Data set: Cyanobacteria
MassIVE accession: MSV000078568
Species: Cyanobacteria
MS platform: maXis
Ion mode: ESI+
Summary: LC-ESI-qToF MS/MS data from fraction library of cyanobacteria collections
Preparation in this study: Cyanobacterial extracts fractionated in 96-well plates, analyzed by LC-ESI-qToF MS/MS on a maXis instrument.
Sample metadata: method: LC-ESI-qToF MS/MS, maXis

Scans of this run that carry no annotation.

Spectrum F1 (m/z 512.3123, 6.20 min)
92.0617	59
110.0611	54
163.0487	52
164.1053	121
165.1089	96
188.0716	66
193.1077	125
230.1069	56
411.2339	69
438.2394	63
508.2707	130
509.2642	999
510.2690	405
512.3101	61

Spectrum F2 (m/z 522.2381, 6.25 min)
165.1158	83
205.1232	126
262.1532	94
263.0238	89
294.1781	73
305.0411	92
312.1770	80
340.1809	73
348.1108	80
450.2047	76
460.3391	84
481.2480	78
483.7517	78
522.2375	999

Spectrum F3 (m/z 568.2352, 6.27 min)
189.0212	112
207.1739	127
276.1677	136
454.2328	146
476.2325	103
486.2518	999
487.2562	215
488.2661	117
490.2018	112
504.2262	117
504.2602	127
508.2791	108
522.2290	395
524.2308	180

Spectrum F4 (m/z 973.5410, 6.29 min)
490.2684	778
491.2722	218
492.2666	205
493.2696	66
504.2432	43
505.2498	25
506.2641	999
507.2672	283
508.2636	364
509.2682	103

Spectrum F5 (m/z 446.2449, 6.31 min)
426.2692	6
428.2800	6
446.2447	999

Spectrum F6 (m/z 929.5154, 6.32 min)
192.1031	22
446.2440	798
447.2452	190
448.2417	262
449.2443	56
504.2470	24
506.2646	999
507.2682	280
508.2150	25
508.2646	342
509.2658	70

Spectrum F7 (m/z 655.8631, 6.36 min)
427.2218	33
428.2230	26
443.2350	999
443.7365	482
444.2338	747
444.7361	393
445.2343	203
445.7324	102
446.2326	35
655.8580	31

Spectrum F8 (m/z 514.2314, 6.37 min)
147.0479	64
153.0559	60
171.0446	73
280.1553	64
303.3576	61
342.1542	66
383.2063	174
385.2118	89
446.2419	999
446.3452	59
447.2458	338
448.2414	299
449.2442	174
511.2129	58

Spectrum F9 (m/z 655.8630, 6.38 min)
427.2225	31
443.2350	999
443.7371	574
444.2344	770
444.7357	376
445.2335	253
445.7334	82
446.2360	47
446.7341	27
655.8613	39

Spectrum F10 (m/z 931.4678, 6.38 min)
446.2432	999
447.2457	254
448.2406	362
449.2439	102
462.2086	145
463.2098	53
504.2492	119
506.2636	441
507.2651	103
508.2132	489
508.2606	163
509.2176	126
509.2668	54
510.2110	149

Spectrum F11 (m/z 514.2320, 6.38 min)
171.0487	56
199.1001	61
298.1916	62
383.2028	247
421.7234	72
442.2097	59
445.2234	55
446.2441	999
447.2476	304
448.2384	444
449.2442	178
477.2261	61
483.2042	74
512.2210	100

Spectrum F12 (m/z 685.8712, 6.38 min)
426.2565	79
443.2351	999
443.7356	553
444.2339	921
444.7309	453
445.2329	260
445.7386	87
446.2318	85
473.2473	248
473.7513	231
474.2394	141
474.7455	129
476.7404	91
683.4299	108

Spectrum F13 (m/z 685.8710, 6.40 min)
426.2509	97
443.2361	999
443.7373	354
444.2341	774
444.7357	236
445.2319	298
445.7317	133
446.2295	85
473.2433	221
473.7491	95
474.2451	188
474.7492	134
683.4363	164
685.8636	87

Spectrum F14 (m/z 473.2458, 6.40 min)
225.0978	104
226.1023	67
232.0903	88
295.0527	80
302.2482	73
342.1501	149
344.2640	86
360.1605	89
417.7369	67
425.2617	75
440.2621	94
448.1867	82
471.2738	72
473.2445	999

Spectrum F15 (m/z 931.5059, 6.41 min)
446.2440	999
447.2461	242
448.2419	277
449.2432	95
450.2422	22
504.2454	30
506.2644	284
507.2663	97
508.2136	78
508.2623	105
509.2658	41
510.2166	26

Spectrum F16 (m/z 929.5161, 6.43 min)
446.2444	999
447.2469	284
448.2420	426
449.2419	126
462.2094	29
504.2536	40
505.2563	29
506.2650	610
507.2685	203
508.2121	75
508.2617	218
509.2719	58
510.2217	21

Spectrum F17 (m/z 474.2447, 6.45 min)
187.0576	517
195.1137	447
218.0991	526
233.1107	500
245.1501	447
338.2685	508
360.1647	561
399.7274	490
407.7076	500
417.3910	604
440.2527	937
442.2726	482
472.2318	456
474.2454	999

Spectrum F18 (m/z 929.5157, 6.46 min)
192.1005	26
446.2438	999
447.2468	276
448.2408	332
449.2438	79
480.2128	21
504.2471	61
506.2649	795
507.2658	165
508.2136	41
508.2619	219
509.2647	86
510.2618	21

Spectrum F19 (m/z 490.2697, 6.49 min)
97.8842	48
145.1190	52
160.0942	49
250.1035	56
257.1031	52
275.1255	54
360.6961	50
376.6771	52
455.2546	152
456.2595	77
488.2513	106
488.2863	112
488.2978	88
490.2693	999

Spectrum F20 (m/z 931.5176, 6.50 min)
446.2438	759
447.2474	364
448.2409	367
448.3036	29
449.2430	111
450.2471	36
479.1099	32
504.2389	38
506.2657	999
507.2692	203
508.2604	364
509.2159	45
509.2650	105
510.2640	37

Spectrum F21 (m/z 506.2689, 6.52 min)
164.1062	42
192.1002	34
504.2844	999
506.2711	677

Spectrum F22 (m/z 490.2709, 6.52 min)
150.0526	70
288.9185	90
292.2154	68
332.0826	64
334.1708	78
361.0211	66
408.1974	100
453.2827	70
455.2664	105
488.1825	78
488.2552	145
488.2982	204
488.6956	66
490.2666	999

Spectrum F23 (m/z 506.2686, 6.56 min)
164.1079	34
192.1035	54
210.1196	13
249.1450	17
342.1487	19
344.1544	19
360.1597	26
380.1498	13
398.2652	17
422.3616	13
434.2373	14
471.2898	14
504.2853	560
506.2680	999

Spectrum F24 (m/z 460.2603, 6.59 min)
185.0575	9
206.0850	15
229.1089	8
234.0385	8
264.0793	8
269.7463	8
278.2154	23
289.1255	9
299.0000	8
390.1859	9
404.2360	8
425.2197	12
437.7861	8
460.2594	999

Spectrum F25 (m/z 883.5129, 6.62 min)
446.2436	554
447.2462	166
448.2427	147
449.2456	41
460.2593	999
461.2629	309
462.2573	282
463.2565	55

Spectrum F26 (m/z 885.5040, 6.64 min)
446.2437	999
447.2462	297
448.2415	260
449.2466	71
460.2587	774
461.2627	213
462.2515	283
463.2546	89
464.2357	55

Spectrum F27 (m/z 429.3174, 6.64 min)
169.0439	125
170.0551	365
171.0381	999
172.0431	174
188.0642	179
214.0491	106
226.9463	118
232.0561	96
394.2344	839
395.2366	493
396.2395	176
426.2593	156
427.2621	213
429.3225	273

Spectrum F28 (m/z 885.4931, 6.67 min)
446.2439	999
447.2463	190
448.2417	212
449.2423	71
460.2592	102
461.2618	29
462.2384	361
463.2431	77
464.2361	92
465.2364	37

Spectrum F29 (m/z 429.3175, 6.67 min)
67.0182	84
170.0544	503
171.0392	816
172.0392	253
172.1199	79
173.0479	103
188.0668	134
215.0430	79
394.2349	999
395.2381	550
396.2410	247
426.2599	143
427.2616	93
429.3181	801

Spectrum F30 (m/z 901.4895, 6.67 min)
446.2426	21
460.2581	206
461.2625	82
462.2387	999
463.2411	250
464.2360	329
465.2385	94
